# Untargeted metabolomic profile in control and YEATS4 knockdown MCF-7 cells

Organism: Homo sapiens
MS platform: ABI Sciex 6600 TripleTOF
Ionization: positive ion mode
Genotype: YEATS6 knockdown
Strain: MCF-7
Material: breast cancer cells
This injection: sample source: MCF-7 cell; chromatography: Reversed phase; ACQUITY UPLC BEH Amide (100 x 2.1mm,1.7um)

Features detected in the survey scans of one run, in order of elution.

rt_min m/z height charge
2.75 785.618 1.9e3 -
2.75 329.018 1.9e3 -
2.75 656.100 1.5e3 -
2.76 536.391 1.4e4 1
2.76 502.313 1.4e4 1
2.76 626.444 1.2e4 1
2.76 658.096 4.2e3 -
2.76 730.567 3.7e3 1
2.76 499.080 3.2e3 -
2.76 572.063 2.8e3 1
2.76 662.086 2.5e3 -
2.76 310.214 2.2e3 -
2.76 328.225 1.9e3 -
2.76 534.371 1.9e3 -
2.76 280.172 1.8e3 -
2.76 603.372 1.5e3 -
2.77 542.349 4.4e3 1
2.77 555.416 3.6e3 -
2.77 453.335 3.1e3 -
2.77 175.093 2.7e3 -
2.77 602.371 2.3e3 -
2.77 663.483 2.0e3 1
2.77 719.602 2.0e3 -
2.77 494.083 1.6e3 -
2.77 280.107 1.4e3 -
2.78 578.443 6.5e3 1
2.78 444.385 2.8e3 -
2.78 500.298 2.8e3 1
2.78 571.070 1.6e3 -
2.78 493.085 1.5e3 -
2.78 584.394 1.5e3 1
2.79 600.355 6.1e3 1
2.79 339.304 6.0e3 -
2.79 113.038 5.0e3 -
2.79 345.234 4.2e3 -
2.79 504.365 4.2e3 1
2.79 438.315 3.6e3 -
2.79 564.422 2.5e3 -
2.79 226.089 2.4e3 -
2.79 520.775 2.3e3 -
2.79 576.427 1.9e3 -
2.79 761.623 1.5e3 -
2.79 416.100 1.4e3 -
2.80 556.361 3.7e3 1
2.80 250.997 3.3e3 -
2.80 198.155 2.8e3 -
2.80 717.585 2.5e3 -
2.80 442.370 2.1e3 1
2.80 553.425 1.8e3 -
2.81 509.363 8.3e3 -
2.81 424.302 1.6e3 -
2.82 158.122 1.5e4 1
2.82 204.130 1.0e4 -
2.82 87.046 1.0e4 -
2.82 568.363 7.5e3 -
2.82 518.344 4.6e3 1
2.82 186.119 2.9e3 -
2.82 398.166 2.1e3 -
2.82 281.111 1.4e3 -
2.83 574.339 1.2e4 -
2.83 499.366 7.4e3 -
2.83 210.155 3.6e3 -
2.83 649.551 3.2e3 -
2.83 704.391 2.7e3 1
2.83 494.837 2.7e3 -
2.83 86.099 2.5e3 -
2.84 303.186 1.4e4 1
2.84 625.543 6.2e3 1
2.84 499.076 5.9e3 -
2.84 231.123 4.8e3 -
2.84 605.087 4.7e3 -
2.84 124.090 4.6e3 -
2.84 388.242 4.6e3 1
2.84 651.564 3.6e3 1
2.84 627.560 2.8e3 -
2.84 549.398 2.7e3 -
2.84 709.101 2.3e3 -
2.84 602.365 2.3e3 -
2.84 573.331 2.3e3 -
2.84 664.084 2.2e3 -
2.84 552.079 1.8e3 -
2.84 902.610 1.8e3 -
2.84 926.618 1.5e3 1
2.84 836.580 1.4e3 -
2.85 623.528 6.8e3 1
2.85 354.160 6.6e3 -
2.85 492.328 1.6e3 -
2.85 318.316 1.5e3 -
2.85 883.568 1.4e3 1
2.86 599.529 3.4e3 1
2.86 340.307 1.6e3 -
2.87 245.195 7.8e3 1
2.87 166.077 7.8e3 -
2.87 144.085 6.5e3 -
2.87 416.355 2.2e3 1
2.87 626.356 2.0e3 -
2.88 287.153 1.2e4 1
2.88 203.147 9.4e3 -
2.88 414.313 4.7e3 -
2.88 506.343 2.7e3 1
2.88 464.332 2.6e3 -
2.88 504.326 2.5e3 -
2.88 537.364 2.4e3 -
2.88 310.211 1.9e3 -
2.88 76.930 1.4e3 -
2.89 194.088 5.1e3 -
2.89 649.545 3.0e3 -
2.89 91.057 1.6e3 -
2.89 601.541 1.4e3 1
2.90 600.339 5.7e3 1
2.90 462.315 5.7e3 1
2.90 263.150 3.7e3 -
2.90 329.164 3.5e3 -
2.90 130.068 2.9e3 -
2.90 603.559 2.7e3 1
2.91 575.525 7.6e3 -
2.91 311.270 2.7e3 -
2.91 526.316 2.5e3 -
2.91 900.602 2.2e3 -
2.91 503.314 1.9e3 -
2.91 835.567 1.7e3 -
2.91 598.320 1.5e3 -
2.92 174.082 6.1e3 -
2.92 572.323 5.1e3 -
2.92 415.228 4.0e3 -
2.92 656.099 2.4e3 -
2.92 578.549 1.9e3 -
2.92 719.089 1.5e3 -
2.92 204.075 1.4e3 -
2.92 573.513 1.4e3 1
2.92 550.086 1.4e3 -
2.94 713.098 5.4e3 1
2.94 711.099 4.6e3 -
2.94 660.091 3.9e3 -
2.94 400.297 3.8e3 -
2.94 607.085 3.7e3 -
2.94 497.081 3.5e3 -
2.94 501.075 3.3e3 -
2.94 662.087 2.4e3 -
2.94 609.082 2.2e3 1
2.94 603.090 1.9e3 1
2.94 503.071 1.7e3 -
2.96 487.123 3.4e3 -
2.96 294.110 1.7e3 -
2.97 109.061 8.6e3 -
2.97 491.381 2.9e3 1
2.98 126.026 1.1e4 -
2.98 546.307 3.9e3 1
2.98 576.530 3.1e3 -
2.98 577.541 2.9e3 -
2.98 450.315 2.3e3 -
2.98 121.043 1.8e3 -
2.99 144.106 8.9e3 -
2.99 472.116 5.2e3 1
2.99 224.075 4.7e3 -
2.99 190.114 4.5e3 -
2.99 493.396 4.0e3 -
2.99 164.062 3.7e3 -
2.99 176.043 3.6e3 -
2.99 289.168 3.6e3 -
2.99 74.933 3.4e3 -
2.99 312.143 3.2e3 -
2.99 180.095 2.1e3 -
2.99 245.104 1.9e3 -
2.99 490.310 1.9e3 -
2.99 172.103 1.9e3 -
2.99 72.083 1.8e3 -
2.99 518.279 1.7e3 1
3.00 266.099 9.4e3 1
3.00 478.312 6.1e3 1
3.00 466.311 5.9e3 1
3.00 208.140 5.0e3 1
3.00 549.509 4.9e3 1
3.00 492.262 3.0e3 1
3.00 547.494 2.6e3 1
3.00 298.109 2.0e3 -
3.00 316.297 2.0e3 1
3.00 274.284 1.9e3 -
3.00 127.102 1.6e3 -
3.00 304.141 1.6e3 -
3.00 760.544 1.5e3 -
3.01 247.154 1.5e4 1
3.01 476.295 8.9e3 1
3.01 436.299 6.2e3 1
3.01 188.077 5.4e3 -
3.01 386.305 2.2e3 1
3.01 313.286 2.2e3 1
3.02 388.321 3.4e3 1
3.04 218.100 4.0e3 -
3.04 474.278 3.4e3 1
3.04 174.108 2.5e3 -
3.04 434.284 1.8e3 -
3.04 490.246 1.7e3 -
3.05 288.228 8.6e3 1
3.05 167.087 4.8e3 -
3.05 130.069 4.4e3 1
3.05 112.054 2.4e3 -
3.05 440.295 2.4e3 1
3.05 208.177 2.0e3 -
3.06 415.227 4.9e3 -
